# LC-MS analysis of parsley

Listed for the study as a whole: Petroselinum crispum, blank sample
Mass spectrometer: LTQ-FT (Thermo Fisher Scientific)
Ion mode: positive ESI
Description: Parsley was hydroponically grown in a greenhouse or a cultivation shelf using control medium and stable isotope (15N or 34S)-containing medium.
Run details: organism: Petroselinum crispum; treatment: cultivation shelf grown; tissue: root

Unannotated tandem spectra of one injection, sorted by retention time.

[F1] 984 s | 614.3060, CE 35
      m/z intensité
-------------------
  186.957        15
  227.003        13
  227.052        12
  237.942        13
  237.957        12
  252.721        11
  260.793        13
  260.829        12
  275.235        13
  285.868        11
  288.329        21
  299.853        13
  335.821        14
  391.026        12
  391.107        12
  423.041        16
  423.137        15
  423.222        18
  425.307        41
  451.073        13
  498.165        11
  498.236        13
  504.796        16
  516.976        81
  518.460        43
  518.963        13
  519.214       100
  519.338        19
  520.718        27
  521.751        18
  530.259        22
  530.465        13
  561.200        38
  561.645        22
  604.957        12
  605.686        18

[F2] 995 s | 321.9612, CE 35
      m/z intensité
-------------------
  130.049         1
  176.038         3
  193.064         5
  231.966         1
  259.971         1
  277.972       100

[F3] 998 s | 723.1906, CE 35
      m/z intensité
-------------------
  381.757        16
  382.656        12
  460.707        12
  460.779        12
  469.793        14
  470.183        15
  479.851        34
  480.173        29
  502.315        14
  516.084        13
  516.360        13
  516.976        72
  517.719        85
  519.216        77
  530.010        13
  552.543        14
  559.891        19
  560.324        56
  560.764        30
  561.198        43
  561.312        13
  605.888        20
  605.981        13
  609.727        12
  610.246        17
  610.570        42
  613.969        13
  614.294       100
  640.006        19
  671.754        13
  673.063        12
  673.226        59
  675.755        38
  677.030        62
  691.049        46
  691.431        17

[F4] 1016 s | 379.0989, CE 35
      m/z intensité
-------------------
   93.953         9
  139.969         9
  194.945        13
  276.894        13
  288.030        27
  288.077        11
  293.763        20
  301.706        11
  305.186       100
  327.679         9
  335.306         9
  358.103         9
  358.193        10
  360.168         9
  368.663         9

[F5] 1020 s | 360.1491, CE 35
      m/z intensité
-------------------
  108.148         6
  131.825         7
  136.837         9
  160.865        12
  202.878         6
  202.912         6
  232.262         9
  232.293         6
  234.809         7
  234.845         6
  234.876        11
  248.012         8
  248.728         7
  276.287         6
  278.045         7
  280.081        12
  310.072         6
  310.377         8
  315.019         9
  315.078         6
  325.113       100
  332.354         6
  343.125        44

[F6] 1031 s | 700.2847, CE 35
      m/z intensité
-------------------
  242.101         9
  248.188        11
  294.861        13
  294.914        11
  408.155        15
  425.278        20
  450.237        18
  477.893        17
  479.747        14
  479.850        19
  481.085         9
  483.072        23
  492.745        11
  492.793         9
  495.438         9
  500.783        13
  516.975        52
  518.463        38
  519.217        53
  520.993        16
  521.283        10
  541.056        10
  559.662        13
  559.875        21
  560.064         9
  560.328        41
  560.764        11
  562.517         9
  562.956        52
  575.453        18
  586.515         9
  586.617        11
  610.569        21
  614.294       100
  676.480         9
  677.026        38

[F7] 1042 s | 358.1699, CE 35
      m/z intensité
-------------------
  126.111         3
  162.190         2
  180.851         2
  192.140         3
  259.013         3
  259.082        16
  261.086         5
  271.879         3
  271.908         3
  271.934         3
  274.745         3
  274.910         4
  276.948         2
  277.023         3
  277.091         8
  288.965         3
  288.985         3
  289.092        34
  290.220         3
  290.252         2
  290.289         2
  307.103        16
  314.072         3
  324.921         2
  325.113       100
  329.873         2
  332.928         3
  332.983         4
  333.010         3
  342.959         3
  343.124        26
  343.151         3
  343.181         3
  348.734         4

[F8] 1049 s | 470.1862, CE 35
      m/z intensité
-------------------
  152.986        31
  153.003        33
  153.096        43
  157.948        39
  174.965        28
  174.972        37
  178.974        32
  293.987        37
  333.757        35
  338.146       100
  352.173        30
  394.838        30
  395.011        28
  450.352        38
  450.514        59
  450.737        32
  460.471        29

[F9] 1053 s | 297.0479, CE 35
      m/z intensité
-------------------
   80.108         6
   80.112         6
   80.969         6
   80.972         9
   84.018        11
   91.959         7
  106.883        14
  106.897         8
  109.020         6
  167.997        35
  168.006       100
  168.045         7
  170.972        12
  188.976         6
  189.004         8
  189.017         7
  190.212         9
  200.164         9
  251.034        93
  269.045        39
  281.052        22
  294.005         7

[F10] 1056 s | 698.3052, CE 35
      m/z intensité
-------------------
  265.324        13
  267.701        10
  309.144        13
  392.306         7
  392.335         9
  479.775        11
  479.854        27
  480.497        24
  495.670         9
  507.728         9
  507.968        16
  515.975        11
  516.232        15
  516.973        26
  537.161        12
  537.438         9
  541.271        14
  541.328         9
  548.516        20
  561.616        10
  562.160         8
  562.510        11
  562.577         8
  562.862         9
  562.956        65
  563.836        29
  610.566        23
  612.071         8
  613.695        21
  614.295       100
  614.744        34
  691.314         8

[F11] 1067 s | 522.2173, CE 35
      m/z intensité
-------------------
  165.055        10
  166.058         1
  182.081       100
  183.085        10
  314.124         5
  345.014         1
  364.046         2
  394.055         2
  395.065         3

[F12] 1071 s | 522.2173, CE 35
      m/z intensité
-------------------
  133.092         9
  139.876         6
  141.169         5
  169.912         5
  180.935         4
  182.043         6
  182.081       100
  209.071         7
  261.872         7
  296.274         5
  322.198         5
  361.878         4
  362.147         6
  362.175         4
  386.981        10
  395.061        22
  420.278         8
  420.407         7
  422.047         6
  436.003         6
  436.119         5
  436.231         4
  482.102        17
  483.728        16
  516.237        13
  516.859         4
  516.976        26

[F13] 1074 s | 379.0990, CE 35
      m/z intensité
-------------------
  137.071        13
  163.794        12
  163.803        12
  163.814        16
  220.111        13
  247.049        63
  257.895        14
  293.024        14
  293.049        15
  293.081        12
  301.275        13
  305.124        12
  305.186       100
  305.216        19
  327.686        14
  355.421        13

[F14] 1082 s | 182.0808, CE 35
      m/z intensité
-------------------
  136.076        17
  165.054       100
  182.081        26

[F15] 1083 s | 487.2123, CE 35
      m/z intensité
-------------------
  135.125        44
  139.967        39
  141.827        31
  147.076       100
  150.113        44
  183.948        34
  195.953        29
  195.980        35
  204.785        45
  204.818        38
  257.862        29
  286.840        28
  320.334        32
  334.742        43
  352.000        42
  371.319        32
  376.226        42
  383.765        37
  383.788        35
  383.832        47
  429.235        31
  429.336        47
  429.360        44
  450.502        67
  451.071        91
  460.840        28
  464.532        32
  464.682        29
  464.753        33
  464.832        39
  468.000        38
  468.074        33
  468.163        29
  480.496        91
  481.197        28
  481.242        40

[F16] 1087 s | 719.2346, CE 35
      m/z intensité
-------------------
  249.931        27
  300.103        14
  351.351        17
  392.409        14
  425.295        42
  480.816        34
  481.141        66
  483.724        50
  507.856        14
  516.738        17
  516.976        99
  517.088        24
  518.472        58
  543.753        15
  543.914        16
  552.961        14
  558.331        16
  558.579        24
  559.863        18
  560.324        53
  560.464        16
  561.202        32
  561.989        17
  562.077        69
  562.785        18
  563.840        45
  571.613        15
  571.792        14
  571.947        20
  612.651        60
  614.315       100
  674.284        16
  674.486        45
  677.027        78
  689.386        24
  689.570        17

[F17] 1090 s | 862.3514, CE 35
      m/z intensité
-------------------
  369.772        15
  403.020        13
  403.079        16
  420.023        15
  420.149        22
  423.065        21
  423.166        18
  425.299        32
  457.988        14
  480.172        30
  483.076        44
  483.179        16
  483.710        18
  516.726        21
  517.596        16
  517.720       100
  519.213        82
  519.586        26
  519.670        14
  520.219        34
  520.348        23
  520.715        15
  561.197        59
  561.644        16
  562.070        16
  563.073        19
  612.306        19
  612.649        48
  614.280        34
  614.340        29
  675.741        46
  677.021        27
  839.161        41
  840.135        22
  846.098        37
  847.059        35

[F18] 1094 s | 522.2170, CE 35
      m/z intensité
-------------------
  146.093         9
  148.190         7
  148.195         6
  148.808         8
  156.849         6
  156.855         6
  176.846         7
  176.863         7
  182.081       100
  182.107         7
  226.127         6
  226.155         6
  270.280         7
  279.764         9
  279.774        11
  332.272         6
  429.788        10
  474.798         6
  481.723         6
  481.782         7
  482.000         7
  483.245         7
  483.402         7
  483.588         6
  483.722        18
  489.966         6
  490.194         7
  502.307         6
  502.447         6
  502.533         8
  517.593         9
  517.720        53
  518.090        14
  519.213        47
  519.593        13
  520.218        15

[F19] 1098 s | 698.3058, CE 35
      m/z intensité
-------------------
  273.905        15
  288.709        20
  295.273        14
  359.443        12
  467.087        15
  467.172        13
  479.853        36
  480.494        32
  480.816        15
  480.878        14
  481.035        20
  481.245        15
  483.078        31
  483.586        13
  483.724        47
  483.949        21
  517.455        13
  517.589        13
  517.718        61
  518.319        15
  519.216       100
  560.329        68
  561.205        42
  561.304        16
  561.403        17
  562.516        30
  563.836        40
  599.092        14
  599.700        14
  612.650        67
  613.694        41
  614.327        64
  672.980        14
  673.232        46
  676.677        14
  677.027        49

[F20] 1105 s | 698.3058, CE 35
      m/z intensité
-------------------
  264.712        13
  371.169        11
  371.281        10
  371.434        10
  460.468        15
  471.047        12
  479.855        34
  502.676        11
  502.764        10
  516.228        13
  516.725        14
  516.977        58
  517.720        38
  519.215        66
  519.282        16
  520.336        11
  520.390        11
  520.535        13
  520.847        15
  526.035        12
  555.111        10
  560.331        32
  561.635        16
  561.929        12
  562.079        50
  562.780        15
  566.882        10
  580.420        18
  600.107        14
  610.573        28
  613.357        11
  613.467        10
  613.694        25
  614.320       100
  614.585        14
  675.755        43

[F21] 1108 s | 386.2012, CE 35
      m/z intensité
-------------------
  102.915        21
  130.908        18
  149.884        21
  164.189        41
  182.904        18
  182.922        19
  182.939        24
  259.082        68
  270.116        19
  270.159        19
  270.174        29
  295.102       100
  310.280        18
  310.365        22
  318.676        23
  351.392        24

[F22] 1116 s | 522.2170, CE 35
      m/z intensité
-------------------
  165.055         9
  166.058         1
  182.081       100
  183.085        11
  314.124         5
  364.046         1
  394.056         1
  395.064         1
  517.720         1

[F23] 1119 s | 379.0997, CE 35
      m/z intensité
-------------------
  100.070        16
  100.072        11
  100.078        14
  106.958        15
  106.963        17
  134.967        12
  139.968        20
  141.114        15
  163.831        19
  185.882        27
  188.190        26
  239.070        26
  246.996        12
  247.049        72
  254.766        19
  304.051        14
  304.104        13
  305.186       100

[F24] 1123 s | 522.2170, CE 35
      m/z intensité
-------------------
  155.131         7
  166.206         6
  180.779         8
  182.081       100
  254.956         9
  255.042         7
  284.296         6
  284.314        11
  284.804         8
  347.686         6
  347.754         8
  347.792         6
  377.776         7
  377.899        10
  414.858         6
  414.898         7
  482.018         7
  482.427         6
  482.477         9
  483.081        17
  515.228         7
  515.442        11
  516.853        10
  516.975        37
  517.581         8
  517.721        57
  518.024        12
  518.091        21
  518.468        22
  518.785         7
  519.964        13

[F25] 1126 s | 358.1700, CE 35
      m/z intensité
-------------------
   95.937         5
   95.946         4
   97.906         5
   97.911         6
   97.918         5
  120.024         8
  120.144         4
  124.020         6
  124.023         4
  129.854         6
  240.929         7
  243.120         6
  243.169         7
  255.193        10
  259.081        17
  266.014         5
  270.063         5
  271.027         4
  271.075        41
  289.092        22
  289.124         4
  294.097       100
  296.105        14
  297.107        27
  307.103        15
  325.113        84
  327.678         7
  343.123        23
  343.147         7

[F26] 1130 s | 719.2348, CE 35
      m/z intensité
-------------------
  220.089        13
  220.130        15
  230.771        18
  256.850        13
  405.482        15
  411.433        12
  451.068        24
  460.710        19
  460.740        20
  480.553        17
  481.136        47
  512.676        21
  516.728        14
  516.977        83
  517.354        21
  517.562        12
  517.718        64
  518.843        46
  518.900        12
  519.212       100
  519.348        13
  520.089        22
  559.451        40
  561.199        62
  562.077        41
  563.246        14
  563.834        36
  586.325        16
  610.578        36
  613.538        13
  613.707        30
  614.262        31
  614.323        37
  614.821        21
  677.027        53
  691.271        13

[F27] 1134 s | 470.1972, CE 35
      m/z intensité
-------------------
  125.935        14
  125.954        11
  133.079        12
  146.924        12
  162.802        19
  170.798        19
  183.042        13
  195.820        12
  197.215        12
  204.768        14
  239.009        14
  240.093        13
  240.114        20
  266.936        26
  289.328        13
  328.218        14
  337.990        17
  338.145       100
  348.821        18
  427.842        20
  428.400        26
  448.752        14
  448.889        12
  449.009        16
  449.203        17
  460.746        43
  464.995        14

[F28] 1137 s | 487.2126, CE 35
      m/z intensité
-------------------
  126.138        31
  147.077        72
  170.163        32
  176.085        22
  180.988        25
  243.823        28
  243.847        25
  255.039        25
  255.072        32
  264.738        31
  274.139        48
  283.689        24
  283.724        23
  312.160        29
  312.205        31
  324.332        25
  324.395        36
  335.410        25
  335.664        23
  373.873        48
  374.015        24
  393.098        27
  401.670        31
  409.284        28
  409.326        28
  425.269        26
  449.013        29
  449.108        26
  449.257        34
  454.795        40
  460.739        57
  475.164        53
  482.103        66
  483.075        59
  483.725       100
  484.992        46

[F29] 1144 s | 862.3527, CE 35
      m/z intensité
-------------------
  237.257        10
  251.242        11
  285.798        11
  298.289        10
  353.377        10
  368.180        12
  407.377        13
  449.773        10
  481.781        26
  483.723        23
  502.504        15
  516.976        54
  517.721        29
  517.975        12
  518.095        14
  518.460        28
  519.215        55
  520.713        28
  560.186        15
  560.329        33
  562.073        54
  562.430        12
  562.963        22
  610.571        50
  612.647        44
  614.308       100
  675.754        12
  677.023        33
  677.388        12
  691.455        10
  748.649        30
  750.212        42
  789.825        38
  839.173        40
  846.085        36
  847.067        27

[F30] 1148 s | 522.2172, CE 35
      m/z intensité
-------------------
  165.055        10
  182.081       100
  221.155         2
  314.056         1
  314.124         6
  332.178         1
  352.129         4
  363.110         1
  363.314         1
  425.203         1
  460.738         4
  463.209         1
  483.073         3
  516.977         3
  518.091         2
  518.466         3
  519.214         4

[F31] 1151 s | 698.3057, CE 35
      m/z intensité
-------------------
  250.068         9
  253.183        18
  301.276        10
  408.651        13
  408.694         8
  422.081        12
  450.229        11
  460.527        11
  460.732        17
  470.461        10
  470.513        11
  470.724        10
  480.950         9
  481.046         9
  482.106        26
  482.891         9
  483.075        28
  506.413        15
  515.825         9
  517.722        81
  517.956        12
  518.115        16
  518.466        32
  560.323        28
  561.202        35
  592.766        15
  614.216        13
  614.300       100
  614.609         9
  671.373        10
  671.692        12
  673.230        44
  675.752        43
  676.762        10
  677.034        31

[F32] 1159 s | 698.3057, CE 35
      m/z intensité
-------------------
  190.846        17
  223.970        14
  378.694        14
  394.889        13
  434.671        15
  450.786        28
  457.840        13
  479.390        16
  482.856        13
  482.991        14
  483.076        31
  508.103        13
  508.222        14
  516.978        70
  517.473        16
  517.721       100
  518.600        15
  518.838        32
  527.077        20
  542.187        25
  542.682        16
  542.936        16
  560.323        46
  560.944        17
  561.202        59
  563.837        45
  564.716        36
  612.648        73
  673.303        15
  675.756        51
  677.019        23
  677.418        13
  677.571        17
  677.664        16
  690.547        13
  690.758        13

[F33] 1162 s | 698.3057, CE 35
      m/z intensité
-------------------
  245.134        27
  251.008        17
  281.846        16
  394.858        16
  426.925        15
  435.135        17
  481.780        42
  491.995        34
  500.763        21
  500.915        22
  501.242        20
  501.289        17
  501.387        22
  516.767        18
  516.976        61
  517.349        36
  518.509        31
  518.839        52
  519.078        21
  519.217        78
  519.968        18
  520.719        35
  521.207        32
  541.092        17
  541.302        27
  560.327        62
  561.200        48
  600.942        17
  612.520        19
  612.648        66
  613.697        59
  614.745       100
  616.134        28
  674.285        16
  676.582        18
  676.825        15

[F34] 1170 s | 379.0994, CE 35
      m/z intensité
-------------------
   91.908        15
  127.152        17
  179.131        14
  212.785        20
  247.004        15
  247.049        70
  280.712        15
  280.762        21
  305.187       100
  308.844        15
  351.211        14
  351.385        12
  358.063        16
  358.127        14
  358.149        13
  363.378        31

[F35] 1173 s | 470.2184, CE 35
      m/z intensité
-------------------
  148.098        10
  148.121        10
  160.993        14
  178.196        12
  264.144       100
  293.059        13
  295.103        41
  313.026        16
  340.196        44
  368.107        35
  368.443        10
  414.682         9
  414.874        12
  425.300        23
  450.506        35
  460.738        28
  467.507        14
  467.805        11

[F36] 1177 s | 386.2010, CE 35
      m/z intensité
-------------------
   95.039        28
   95.046        27
   96.101        16
  103.042        18
  103.050        21
  103.052        18
  122.005        18
  126.829        17
  132.073        17
  132.075        17
  140.047        18
  140.079        18
  210.782        43
  234.098        20
  234.134        21
  239.732        26
  259.030        23
  259.081        76
  295.102       100
  356.987        18
  357.020        24
  380.812        25
  380.836        23
  383.808        20
  383.930        22

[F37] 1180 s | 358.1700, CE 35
      m/z intensité
-------------------
  102.913         7
  102.916         5
  102.922         6
  102.924         7
  102.927         5
  112.102         6
  197.947         6
  197.959         5
  200.208         6
  209.101         5
  224.117         6
  258.965         5
  259.082        27
  260.085        23
  271.076        28
  273.694         6
  289.092        30
  291.096        12
  294.096        88
  295.103        15
  296.105        66
  297.107        21
  307.075        12
  307.102        15
  324.958         6
  325.113       100
  342.148        14
  342.352         9
  343.039         6
  343.124        33

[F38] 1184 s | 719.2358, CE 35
      m/z intensité
-------------------
  209.185        17
  212.110        13
  216.191         9
  225.870         8
  225.948        13
  225.972         9
  283.703        13
  311.684         9
  394.760        10
  394.889         9
  414.305         9
  425.307        31
  429.012         9
  458.454        10
  460.761        19
  460.864         8
  481.878        10
  516.844         8
  516.976        44
  518.092        28
  518.149         9
  519.216        69
  520.722        16
  533.821        14
  560.046        14
  560.176        11
  560.322        32
  560.754        18
  561.635        26
  562.610        10
  562.958        55
  614.333       100
  614.745        39
  675.755        51
  677.025        44
  690.417         9

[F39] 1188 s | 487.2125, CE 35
      m/z intensité
-------------------
  132.173        23
  145.001        26
  145.012        30
  145.179        37
  147.048        25
  147.077        83
  147.087        24
  230.280        27
  254.190        59
  277.006        30
  285.852        29
  344.184        35
  344.234        23
  344.352        25
  415.393        31
  438.314        36
  440.481        32
  446.663        38
  446.863        27
  449.945        61
  481.140       100
  481.452        53
  481.499        25
  482.138        36
  482.754        73

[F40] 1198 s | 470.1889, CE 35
      m/z intensité
-------------------
  118.932        30
  136.026        24
  137.837        49
  138.076        22
  138.081        27
  140.839        42
  148.987        33
  150.970        29
  153.855        27
  204.023        24
  204.084        25
  205.999        23
  395.450        34
  425.311       100
  460.565        27
  460.664        33
  460.755        71
